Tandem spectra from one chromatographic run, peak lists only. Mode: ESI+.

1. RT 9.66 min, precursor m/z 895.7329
ProductMz	575.504	576.505	577.514	578.519	580.531	603.531	604.533	606.552	613.483	622.518	639.495	860.768	878.773	895.729
INTENSITY	6	12	115	220	8	62	127	9	6	16	6	67	73	999

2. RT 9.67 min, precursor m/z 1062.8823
ProductMz	264.266	600.569	602.580	618.582	620.599	868.699	868.802	1044.865	1062.874
INTENSITY	17	19	37	34	19	12	11	536	999

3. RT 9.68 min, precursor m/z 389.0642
ProductMz	116.968	134.979	195.036	371.052	389.062
INTENSITY	309	51	999	158	59

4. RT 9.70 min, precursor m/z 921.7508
ProductMz	576.503	601.515	602.519	603.531	604.535	606.549	622.529	639.489	648.534	886.786	904.779	921.744
INTENSITY	13	15	26	234	467	20	25	10	12	159	114	999

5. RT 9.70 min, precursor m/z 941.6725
ProductMz	195.036	596.484	602.513	603.530	604.532	640.519	642.515	668.540	795.633	906.743	921.728	921.778	924.761	941.680
INTENSITY	999	80	148	157	236	86	74	75	85	111	210	102	228	867

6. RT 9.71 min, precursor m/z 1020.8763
ProductMz	264.268	427.311	558.551	576.568	594.578	602.581	604.599	1002.861	1020.870
INTENSITY	64	24	36	132	20	35	39	999	989

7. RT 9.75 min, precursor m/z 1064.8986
ProductMz	264.267	265.251	391.283	409.293	427.303	602.582	620.592	638.604	1046.886	1064.896
INTENSITY	31	26	23	24	136	101	289	102	999	503

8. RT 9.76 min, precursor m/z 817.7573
ProductMz	518.426	519.439	520.442	521.455	522.458	545.455	546.457	548.473	572.473	573.484	574.488	600.504	602.519	800.680
INTENSITY	360	620	999	225	391	312	625	292	455	221	537	615	635	611

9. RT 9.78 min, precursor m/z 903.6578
ProductMz	576.502	603.522	604.510	605.510	629.500	630.512	718.675	821.658	845.675	886.716	897.677	903.659
INTENSITY	45	59	51	26	57	63	23	999	40	32	23	394

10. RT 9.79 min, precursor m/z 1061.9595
ProductMz	195.036	237.082	617.609	867.820	988.882	1043.891	1044.940	1058.525	1061.949
INTENSITY	14	58	10	10	9	169	17	7	999

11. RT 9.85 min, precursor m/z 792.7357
ProductMz	493.422	495.437	519.437	521.453	547.469	549.484	575.499	603.530	775.672
INTENSITY	385	53	107	999	516	81	341	95	43

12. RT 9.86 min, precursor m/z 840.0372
ProductMz	551.484	551.517	552.503	565.476	566.480	577.502	578.514	579.522	580.527	762.498	774.542	792.539	822.715	822.775
INTENSITY	169	76	385	291	219	147	477	999	952	179	177	202	124	82

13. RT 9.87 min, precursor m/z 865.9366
ProductMz	552.507	564.472	565.475	566.501	577.513	578.519	591.495	592.496	592.535	604.532	605.539	606.538	805.600	848.736
INTENSITY	288	72	172	82	438	999	295	457	74	299	531	623	286	546

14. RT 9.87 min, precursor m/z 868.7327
ProductMz	261.221	337.273	569.453	571.466	573.482	575.498	595.467	597.482	599.499	601.514	833.694	851.703	865.936	868.727
INTENSITY	121	68	171	892	866	66	70	923	441	138	158	876	66	999

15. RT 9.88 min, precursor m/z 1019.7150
ProductMz	116.967	195.036	783.765	825.672	899.688	929.781	1019.711
INTENSITY	43	999	23	26	31	54	920

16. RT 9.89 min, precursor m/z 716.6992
ProductMz	59.063	339.290	378.279	601.485	601.518	627.243	716.697
INTENSITY	136	48	26	24	63	33	999

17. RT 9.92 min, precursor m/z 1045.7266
ProductMz	116.969	195.036	900.703	923.761	955.800	1030.894	1045.727
INTENSITY	63	999	26	23	27	79	627

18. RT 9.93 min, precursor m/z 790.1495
ProductMz	125.000	184.075	604.551	605.552	772.735	772.767	772.783
INTENSITY	54	836	354	236	999	133	399

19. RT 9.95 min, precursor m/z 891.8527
ProductMz	575.495	576.498	577.516	578.517	591.484	592.492	603.525	604.529	605.546	606.535	617.509	618.510	823.674	874.742
INTENSITY	106	142	561	999	197	355	212	358	109	104	214	479	185	620

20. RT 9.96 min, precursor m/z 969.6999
ProductMz	116.968	195.036	623.494	624.501	647.507	648.515	649.511	650.518	934.726	952.730	969.703
INTENSITY	61	999	76	141	53	60	49	85	34	76	546

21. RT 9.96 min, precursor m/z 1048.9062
ProductMz	264.268	427.300	586.588	604.597	622.608	630.612	632.630	1030.891	1048.899
INTENSITY	62	22	42	130	21	52	30	999	630

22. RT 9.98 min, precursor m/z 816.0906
ProductMz	184.072	516.503	518.536	575.504	635.626	635.658	798.765
INTENSITY	999	317	332	87	153	61	223

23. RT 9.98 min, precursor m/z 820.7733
ProductMz	520.442	521.449	522.458	523.462	546.457	547.464	548.474	549.476	574.489	575.492	576.504	577.508	603.522	803.699
INTENSITY	335	557	742	771	374	666	901	999	675	930	286	362	366	339

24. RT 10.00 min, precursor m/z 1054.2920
ProductMz	281.051	355.070	429.089	503.109	607.609	625.626	626.635	627.635	651.645	652.642	653.650	1018.891	1037.266	1054.291
INTENSITY	58	144	77	36	51	96	153	72	52	62	48	49	43	999

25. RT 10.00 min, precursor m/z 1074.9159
ProductMz	264.269	265.252	427.305	612.604	614.620	628.603	630.616	632.630	648.627	1056.910	1074.919
INTENSITY	26	8	27	15	8	8	102	18	21	335	999

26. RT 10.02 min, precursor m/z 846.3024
ProductMz	546.457	547.469	548.472	549.481	550.488	571.468	572.472	573.484	574.487	575.495	576.503	599.499	600.503	828.709
INTENSITY	141	466	848	155	220	129	280	469	999	129	160	154	413	350

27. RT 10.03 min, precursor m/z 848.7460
ProductMz	548.472	549.474	550.480	551.484	552.492	573.475	574.483	575.490	576.494	577.500	602.511	603.517	831.716	848.745
INTENSITY	82	124	145	95	47	50	106	145	149	116	58	55	117	999

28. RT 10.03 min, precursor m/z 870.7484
ProductMz	261.221	263.237	311.258	337.273	571.467	573.481	575.051	575.495	599.497	601.509	835.709	853.716	867.951	870.742
INTENSITY	60	133	73	87	364	976	92	288	999	178	157	900	70	604

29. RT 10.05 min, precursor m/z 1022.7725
ProductMz	116.968	195.036	196.039
INTENSITY	46	999	105

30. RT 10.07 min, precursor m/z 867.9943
ProductMz	311.247	579.532	580.534	593.500	594.523
INTENSITY	334	304	836	154	999

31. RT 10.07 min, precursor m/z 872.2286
ProductMz	571.469	572.473	573.483	574.486	575.499	576.503	597.485	598.488	599.499	600.502	601.516	602.519	836.715	854.723
INTENSITY	139	272	688	999	283	473	164	368	437	809	68	132	97	542

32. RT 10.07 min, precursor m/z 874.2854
ProductMz	572.473	573.478	574.486	575.491	576.495	577.506	578.509	598.487	599.492	600.498	601.505	602.511	838.722	856.731
INTENSITY	95	315	673	999	957	361	258	117	332	535	625	543	86	748

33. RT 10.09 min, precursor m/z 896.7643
ProductMz	261.221	263.237	337.273	597.481	599.496	600.527	600.893	601.101	601.292	601.510	861.725	879.732	893.884	896.758
INTENSITY	85	122	111	469	923	61	59	81	79	384	179	999	82	576

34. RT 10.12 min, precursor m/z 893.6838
ProductMz	573.482	577.517	578.522	597.481	604.520	620.524	825.677	828.669	846.650	858.708	875.612	875.698	876.740	893.680
INTENSITY	61	57	70	54	33	89	68	122	40	40	60	516	45	999

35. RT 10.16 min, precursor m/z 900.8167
ProductMz	59.063	291.231	575.500	598.483	599.494	600.499	601.505	602.514	603.517	604.528	605.529	627.500	882.751	883.739
INTENSITY	51	27	65	24	77	195	316	316	359	85	53	52	26	999

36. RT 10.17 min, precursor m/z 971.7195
ProductMz	143.117	195.036	624.506	625.514	626.521	650.522	851.711	864.547	889.723	894.636	906.639	911.712	929.722	954.640
INTENSITY	51	999	63	58	127	71	53	65	389	53	69	164	52	61

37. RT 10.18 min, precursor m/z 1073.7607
ProductMz	116.970	195.036	846.747	851.706	879.724	1070.408	1073.763
INTENSITY	54	843	26	32	49	17	999

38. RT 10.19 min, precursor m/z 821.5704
ProductMz	521.452	522.456	523.469	524.473	547.469	548.473	549.485	550.488	575.501	576.504	577.516	578.517	604.533	804.710
INTENSITY	176	197	488	552	833	999	503	613	642	902	47	64	52	46

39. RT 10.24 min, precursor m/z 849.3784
ProductMz	548.471	549.478	550.488	551.492	552.497	573.483	574.489	575.493	576.503	577.507	578.517	602.518	603.522	831.727
INTENSITY	198	400	554	578	82	182	688	999	722	828	89	116	169	198

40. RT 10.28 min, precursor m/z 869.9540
ProductMz	58.068	184.066	599.494	855.733	855.776
INTENSITY	104	93	836	999	533

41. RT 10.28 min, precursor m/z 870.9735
ProductMz	313.278	549.487	551.493	571.469	573.481	575.496	577.510	597.495	599.497	601.495	601.529	603.536	685.605	853.720
INTENSITY	92	122	277	346	999	408	119	306	666	132	81	135	158	473

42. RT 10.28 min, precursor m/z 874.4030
ProductMz	573.484	574.488	575.500	576.503	577.510	578.519	599.499	600.503	601.512	602.518	603.520	838.727	856.740	857.743
INTENSITY	178	373	546	999	170	139	286	690	191	291	40	43	337	54

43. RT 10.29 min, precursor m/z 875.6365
ProductMz	574.484	575.493	576.499	577.507	578.511	579.520	580.523	600.502	601.507	602.511	603.522	604.521	857.745	858.742
INTENSITY	326	545	864	999	658	122	73	390	693	585	250	173	158	475

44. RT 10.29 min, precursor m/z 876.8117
ProductMz	574.485	575.491	576.500	577.501	578.509	579.511	580.520	600.501	601.505	602.510	603.512	604.523	605.533	859.745
INTENSITY	94	310	667	999	950	702	121	178	478	722	693	256	164	767

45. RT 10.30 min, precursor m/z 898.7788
ProductMz	261.221	263.237	265.253	337.273	339.289	599.497	601.512	602.914	603.121	603.526	863.742	881.749	895.891	898.775
INTENSITY	52	113	55	72	83	999	997	46	82	309	151	913	67	569

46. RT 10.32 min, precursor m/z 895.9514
ProductMz	184.078	202.167	269.222	293.225	551.505	578.503	594.496	598.589	601.513	623.503	813.685	860.667	878.706	879.761
INTENSITY	91	96	110	259	999	364	137	164	124	461	96	328	398	100

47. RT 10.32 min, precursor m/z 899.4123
ProductMz	263.237	337.273	339.289	575.500	599.498	600.504	601.513	602.519	603.529	604.535	625.515	863.741	881.751	882.755
INTENSITY	58	32	43	45	922	250	999	280	274	59	37	54	392	185

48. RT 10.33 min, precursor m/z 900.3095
ProductMz	263.237	339.288	576.503	598.487	599.499	600.502	601.514	602.517	603.530	604.533	626.517	864.744	882.755	883.757
INTENSITY	36	25	36	29	473	857	630	999	135	204	35	60	437	25

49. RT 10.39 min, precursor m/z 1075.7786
ProductMz	195.036	217.021	228.251	244.952	848.740	875.765	879.737	880.730	880.788	881.691	881.742	1075.787
INTENSITY	839	21	22	21	42	42	89	383	43	67	999	705

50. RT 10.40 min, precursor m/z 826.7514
ProductMz	525.470	526.480	527.482	549.489	550.489	551.489	552.496	553.500	554.506	555.516	579.527	580.526	581.519	753.716
INTENSITY	94	91	153	79	254	550	999	609	344	266	311	249	191	163

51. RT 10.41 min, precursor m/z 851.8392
ProductMz	549.484	550.488	551.493	552.500	553.507	554.510	575.500	576.504	577.507	578.511	579.523	580.525	605.537	606.543
INTENSITY	55	162	311	356	296	220	120	499	999	891	259	207	42	37

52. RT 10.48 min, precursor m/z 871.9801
ProductMz	184.071	227.172	573.484	574.488	574.521	575.474	575.498	576.496	577.522	599.513	600.490	600.513	601.504	686.617
INTENSITY	311	207	373	999	593	198	637	968	132	449	404	999	809	288

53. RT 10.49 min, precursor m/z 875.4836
ProductMz	263.236	265.252	573.483	575.499	576.503	577.514	578.519	601.515	602.518	603.529	604.533	857.752	858.756
INTENSITY	34	23	57	999	285	804	233	952	282	148	44	90	53

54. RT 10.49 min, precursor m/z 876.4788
ProductMz	263.237	574.486	575.498	576.503	577.512	578.518	579.522	601.514	602.518	603.523	604.532	605.535	858.755	859.759
INTENSITY	27	50	479	999	542	811	146	395	995	245	151	31	133	48

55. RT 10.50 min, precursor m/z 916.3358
ProductMz	59.064	339.291	599.499	601.511	603.119	603.527	610.871	611.873	612.881	613.887	614.892	627.537	883.763	916.332
INTENSITY	120	17	50	79	25	65	45	475	442	178	14	16	41	999

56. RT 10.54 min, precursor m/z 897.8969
ProductMz	265.252	325.268	573.478	575.508	589.513	591.525	599.488	600.507	601.516	603.533	615.532	617.550	871.805	880.741
INTENSITY	100	111	68	333	999	689	70	122	719	945	315	221	95	95

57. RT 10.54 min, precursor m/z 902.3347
ProductMz	263.237	339.289	578.519	599.500	600.504	601.515	602.518	603.531	604.534	605.544	606.549	628.535	866.762	884.771
INTENSITY	26	25	35	111	227	603	999	437	728	54	60	46	38	253

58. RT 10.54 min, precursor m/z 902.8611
ProductMz	599.499	600.504	601.512	602.518	603.522	604.534	605.537	606.551	607.553	628.534	629.539	867.764	885.776	899.901
INTENSITY	74	227	578	929	999	708	711	60	64	50	63	67	489	49

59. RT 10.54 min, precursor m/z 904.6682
ProductMz	59.063	579.517	599.494	600.503	601.508	602.518	603.523	604.527	605.536	606.539	607.545	629.540	886.780	887.780
INTENSITY	112	36	30	72	192	480	784	999	788	500	230	38	40	279

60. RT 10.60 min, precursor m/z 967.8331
ProductMz	59.063	327.236	578.518	882.751	882.810	885.771	909.806	923.748	950.684	967.836
INTENSITY	35	18	18	615	22	29	66	40	53	999

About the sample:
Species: Mus musculus
Method: positive ion mode
Health: diabetic
Genotype: db/db diabetic
Material: Sciatic Nerve
Title: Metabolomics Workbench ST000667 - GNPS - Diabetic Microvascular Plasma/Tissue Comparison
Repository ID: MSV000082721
